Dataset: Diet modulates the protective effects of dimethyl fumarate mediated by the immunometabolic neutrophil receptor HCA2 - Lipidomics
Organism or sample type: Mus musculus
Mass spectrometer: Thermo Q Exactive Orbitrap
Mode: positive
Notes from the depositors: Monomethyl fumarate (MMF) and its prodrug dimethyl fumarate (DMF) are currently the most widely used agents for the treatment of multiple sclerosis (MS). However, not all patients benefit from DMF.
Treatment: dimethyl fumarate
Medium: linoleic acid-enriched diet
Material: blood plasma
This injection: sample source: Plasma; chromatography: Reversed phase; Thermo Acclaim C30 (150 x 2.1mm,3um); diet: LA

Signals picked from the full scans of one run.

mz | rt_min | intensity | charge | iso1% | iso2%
832.582 | 13.34 | 9.1e5 | 1 | 46 | -
928.603 | 13.34 | 8.7e5 | 1 | 62 | -
806.569 | 13.34 | 8.4e5 | 1 | 59 | -
921.593 | 13.34 | 8.0e5 | - | - | -
780.553 | 13.34 | 6.4e5 | - | - | -
1397.129 | 13.34 | 6.1e5 | - | - | -
299.258 | 13.34 | 5.6e5 | - | - | -
894.570 | 13.34 | 5.2e5 | - | - | -
829.681 | 13.34 | 4.5e5 | - | - | -
1534.179 | 13.34 | 4.3e5 | 1 | 87 | -
943.613 | 13.34 | 3.7e5 | - | - | -
1083.551 | 13.34 | 3.0e5 | - | - | -
1011.598 | 13.34 | 2.9e5 | - | - | -
824.652 | 13.39 | 8.2e6 | 1 | 55 | 13
746.571 | 13.39 | 5.6e6 | 1 | 48 | 12
605.551 | 13.39 | 2.5e6 | 1 | 42 | -
837.683 | 13.39 | 1.8e6 | 1 | 37 | -
754.575 | 13.39 | 1.3e6 | - | - | -
809.589 | 13.39 | 1.2e6 | - | - | -
768.554 | 13.39 | 1.1e6 | 1 | 51 | -
859.667 | 13.39 | 7.1e5 | 1 | 33 | -
902.587 | 13.39 | 6.8e5 | - | - | -
790.534 | 13.39 | 4.7e5 | - | - | -
760.621 | 13.39 | 4.1e5 | 1 | 61 | -
603.496 | 13.39 | 3.7e5 | - | - | -
804.554 | 13.39 | 3.6e5 | 1 | 51 | -
888.606 | 13.39 | 3.1e5 | - | - | -
1470.907 | 13.44 | 1.1e6 | 1 | 77 | -
942.696 | 13.44 | 1.0e6 | 1 | 65 | -
667.528 | 13.44 | 7.1e5 | 1 | 54 | -
1458.908 | 13.44 | 6.9e5 | 1 | 77 | -
1492.890 | 13.44 | 6.3e5 | 1 | 74 | -
1480.886 | 13.44 | 4.9e5 | 1 | 75 | -
1475.935 | 13.44 | 4.7e5 | - | - | -
1487.933 | 13.44 | 4.6e5 | 1 | 92 | -
641.588 | 13.44 | 3.1e5 | - | - | -
662.574 | 13.44 | 2.6e5 | - | - | -
808.669 | 13.50 | 9.5e5 | - | - | -
1337.868 | 13.50 | 5.2e5 | 1 | 73 | -
1496.922 | 13.50 | 4.9e5 | 1 | 77 | 39
